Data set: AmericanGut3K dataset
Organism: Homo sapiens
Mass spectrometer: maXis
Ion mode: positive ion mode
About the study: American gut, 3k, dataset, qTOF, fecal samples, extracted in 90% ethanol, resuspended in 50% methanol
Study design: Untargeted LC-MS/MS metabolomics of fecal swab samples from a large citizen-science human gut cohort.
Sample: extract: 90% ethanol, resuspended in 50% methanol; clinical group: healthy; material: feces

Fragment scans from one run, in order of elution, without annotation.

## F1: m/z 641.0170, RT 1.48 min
mz,intensity
254.9238,59
319.9458,57
325.8719,45
329.9534,41
331.9485,36
336.8854,73
399.1955,39
403.2140,57
455.9971,61
461.9705,41
475.9837,61
494.1596,70
542.0103,61
558.0609,48
600.6922,100
602.0214,52
620.9006,45
638.9941,45

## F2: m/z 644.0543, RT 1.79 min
mz,intensity
91.0544,34
251.0845,33
368.8639,45
389.0378,34
391.6727,46
393.1465,36
393.3713,25
498.4155,31
516.4409,25
518.0130,100
539.0170,39
583.1215,30
585.0103,27
602.0204,46
626.9248,31
641.0057,31
641.4870,42
642.0018,28

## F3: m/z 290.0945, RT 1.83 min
mz,intensity
132.9599,39
133.0208,27
168.0271,31
183.0820,37
199.1090,36
202.1258,41
207.0391,39
225.9062,31
231.0883,100
232.0875,51
239.0743,53
243.1444,29
245.9660,34
246.9969,27
247.2468,36
251.0836,31
263.1309,34
273.1192,58
273.1450,39
275.0691,56
287.1480,27

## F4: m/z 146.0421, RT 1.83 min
mz,intensity
82.0159,50
104.0348,45
110.0299,42
115.0080,35
117.0378,62
119.0669,32
126.0491,57
126.1150,49
132.9775,36
133.0186,36
135.0481,57
142.0388,35
146.0405,100

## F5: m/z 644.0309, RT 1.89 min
mz,intensity
261.1056,46
389.4254,36
389.9437,23
394.0727,28
427.7515,32
436.9081,26
443.9771,58
453.9225,25
455.8993,49
492.7656,38
499.9114,29
521.0149,51
556.7054,35
578.8330,23
582.0211,32
602.0235,100
640.9973,35

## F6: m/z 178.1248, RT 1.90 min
mz,intensity
91.0531,7
102.9704,6
117.0739,10
119.0487,7
120.0525,6
135.9491,6
139.9856,8
155.9667,10
172.9534,5
175.0672,11
178.1262,100

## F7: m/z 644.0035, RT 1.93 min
mz,intensity
146.1629,7
276.9349,6
322.0477,4
346.0410,6
357.9250,5
360.0457,4
367.0695,6
391.9774,4
432.8722,6
435.9943,4
460.9960,4
477.5525,8
483.6720,5
541.9973,4
562.0044,6
566.2982,4
592.3859,5
602.0352,7
625.1151,5
641.0150,11
642.2502,4
644.0071,100

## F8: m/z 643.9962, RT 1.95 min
mz,intensity
207.1880,44
306.9131,44
323.8960,52
335.8741,61
349.9789,56
368.0740,67
371.9592,48
412.1696,39
433.7032,39
464.9831,43
475.9365,56
513.5102,52
519.2256,46
522.6022,59
539.9948,41
561.2324,39
582.0184,80
603.0159,41
605.0483,52
637.9764,100
639.9688,54
641.4924,44

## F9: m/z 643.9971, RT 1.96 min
mz,intensity
144.0886,39
255.9327,39
265.9322,42
330.9998,51
339.2272,42
371.0904,77
394.4191,47
415.9790,39
421.8976,58
434.2936,35
445.6606,56
483.2321,39
485.9267,56
511.0776,60
547.1041,42
560.3615,37
562.9033,39
602.0277,60
622.3951,42
628.1876,56
641.0010,100
641.4861,40

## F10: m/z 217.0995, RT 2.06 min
mz,intensity
129.0026,8
144.0807,64
146.0936,8
147.9833,9
160.1018,5
161.0451,7
166.8869,7
180.1087,7
189.0134,8
194.9451,8
197.0095,7
215.0705,8
217.1003,100

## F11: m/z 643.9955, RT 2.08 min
mz,intensity
153.0887,35
245.9274,44
246.9162,36
252.1381,36
261.8664,31
312.1794,53
314.1541,76
333.0226,49
416.9806,42
437.2945,38
442.9073,51
455.1994,51
457.8444,44
472.5557,47
488.9945,51
531.1511,56
581.8584,44
601.5906,47
602.0075,42
625.0836,40
639.9652,73
640.9980,100

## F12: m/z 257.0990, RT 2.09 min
mz,intensity
103.0730,11
112.1078,7
133.0494,6
142.0155,6
163.0292,4
165.0324,6
172.9903,6
175.0783,6
189.0216,7
196.0933,5
198.0241,6
201.0017,6
212.9386,6
217.0333,7
220.0486,11
222.9316,5
238.0403,5
239.1481,11
257.0989,100

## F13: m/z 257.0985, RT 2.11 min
mz,intensity
122.0571,8
135.1198,7
139.0080,7
140.0682,5
170.9568,5
196.0634,6
196.0986,4
230.1321,6
231.0489,7
236.0498,5
250.9276,4
257.0990,100

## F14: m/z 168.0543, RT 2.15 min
mz,intensity
79.0520,1
84.9589,14
91.0162,2
97.0467,3
102.9702,3
106.0473,2
116.9691,2
117.0373,4
126.0427,9
135.0524,2
138.9919,2
139.0528,19
143.9944,3
146.0161,2
146.0380,4
148.0571,2
155.0429,5
168.0536,100

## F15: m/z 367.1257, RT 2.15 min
mz,intensity
145.0190,8
161.0581,5
163.0494,7
189.0457,13
207.0519,24
215.0573,5
233.0627,6
234.0742,10
235.1360,6
249.0435,8
251.0746,11
259.0155,5
273.8974,8
276.9233,6
277.0984,13
287.0553,5
304.1244,7
315.8325,5
320.1085,8
321.1195,100
322.1278,32
323.9587,6

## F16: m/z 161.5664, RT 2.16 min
mz,intensity
98.9728,13
100.0240,15
113.0362,29
124.0521,17
124.9906,13
126.0432,83
135.0499,18
139.0518,100
139.9796,21
141.9543,11
143.0003,13
148.0572,67
150.0528,14

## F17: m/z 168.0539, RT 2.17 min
mz,intensity
79.0553,2
84.9578,6
85.9647,2
98.0604,2
113.0324,6
116.9599,3
125.9844,2
126.0417,15
135.0459,2
139.0504,10
148.0585,4
151.0289,3
162.0126,3
163.0277,5
168.0541,100

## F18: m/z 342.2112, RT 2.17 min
mz,intensity
121.0634,57
146.0978,43
157.0304,59
165.0480,43
184.0658,48
192.0738,55
196.0239,50
196.0844,59
208.0742,45
224.1039,70
264.9526,89
273.1313,80
281.0470,70
283.1799,64
286.0679,91
297.1411,100
298.1481,57
305.9598,55
313.1137,43
321.1171,80
322.1206,43

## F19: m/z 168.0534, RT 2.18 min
mz,intensity
79.0246,3
84.9590,7
91.0223,2
105.0343,3
108.9497,3
113.0367,4
113.1465,3
125.9852,2
126.0439,25
126.9836,4
135.0496,3
138.0567,3
139.0516,7
144.9627,2
145.0107,3
146.0357,7
148.0571,22
151.0270,6
154.0578,3
155.0433,5
163.0304,3
168.0545,100

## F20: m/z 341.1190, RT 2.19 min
mz,intensity
84.9544,6
103.0254,6
119.0715,8
129.0694,4
155.0927,5
172.1034,5
176.1029,7
178.1209,5
191.0974,11
207.1264,7
255.0302,11
259.0625,5
281.0893,5
295.8563,11
297.1522,11
298.1540,7
302.9030,6
307.1806,8
329.1246,5
331.2068,5
341.1174,100

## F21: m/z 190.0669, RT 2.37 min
mz,intensity
113.0329,2
117.0374,2
126.0433,5
129.0290,2
137.0120,1
139.0506,14
139.9799,2
145.1142,2
146.0600,2
148.0598,7
152.0561,2
155.0479,2
159.0346,2
161.0646,23
162.0639,2
177.0052,2
190.0667,100

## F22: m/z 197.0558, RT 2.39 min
mz,intensity
106.9899,4
118.9610,3
129.0336,8
133.0144,4
133.0323,5
139.0511,10
142.0859,3
146.0447,7
148.0544,3
150.0601,3
151.0240,3
154.0270,3
155.0478,11
156.9568,3
168.0554,22
176.0112,4
190.0435,3
190.9620,3
197.0561,100

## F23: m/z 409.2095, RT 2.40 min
mz,intensity
204.1091,5
224.0644,7
243.1288,4
267.0379,5
302.8369,6
306.0383,4
310.8605,7
317.1973,5
335.6783,4
353.8369,6
365.1499,12
373.0663,7
377.9793,6
380.9687,6
389.1871,5
391.1857,35
392.2015,7
393.2076,9
407.0770,7
407.1868,29
407.2374,9
409.2057,100

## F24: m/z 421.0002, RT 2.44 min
mz,intensity
132.9617,4
179.0929,5
182.0742,5
215.8634,4
219.0076,6
221.0201,25
223.0201,8
224.0210,5
227.9879,6
237.2167,4
238.9872,14
257.0372,4
291.1070,5
310.9993,4
313.6681,4
350.0551,5
376.1361,4
390.1168,6
404.1152,4
405.1756,6
419.0020,100
421.0031,91

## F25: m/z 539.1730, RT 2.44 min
mz,intensity
121.0919,7
140.0648,19
153.0242,5
178.9982,5
237.9186,5
239.0822,8
251.9557,6
259.1174,7
267.0905,7
281.1789,9
297.1491,7
329.1474,7
332.0838,6
335.0361,7
419.2233,10
420.2279,8
437.2270,9
439.2556,6
448.9512,8
471.5238,7
519.1333,5
539.1744,100

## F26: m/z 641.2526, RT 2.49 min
mz,intensity
89.0603,10
133.0858,22
156.0096,6
177.1103,6
221.1344,3
271.0305,9
327.2027,4
371.2263,100
372.2300,19

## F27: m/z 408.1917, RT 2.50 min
mz,intensity
349.1824,57
350.1853,9
408.1915,100

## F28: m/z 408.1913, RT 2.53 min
mz,intensity
349.1842,54
350.1874,5
408.1911,100

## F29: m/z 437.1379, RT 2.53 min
mz,intensity
97.0645,2
106.8742,2
145.0165,3
162.0542,2
189.0389,2
203.0578,4
207.0532,4
221.0675,4
223.0863,2
225.0086,2
251.0755,4
281.0529,2
302.9975,2
316.1120,2
362.0637,2
379.1290,10
380.1723,2
393.1412,2
393.2007,2
395.1976,2
402.8678,2
437.1388,100

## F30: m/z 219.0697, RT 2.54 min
mz,intensity
86.0886,5
127.0073,5
139.0522,5
141.0948,7
146.0401,23
148.0604,6
149.0128,5
155.0469,11
159.0422,7
159.0634,3
161.0617,20
163.0267,4
168.0541,18
177.0374,6
181.0610,13
183.0111,4
190.0677,29
213.9808,6
217.1063,6
219.0704,100
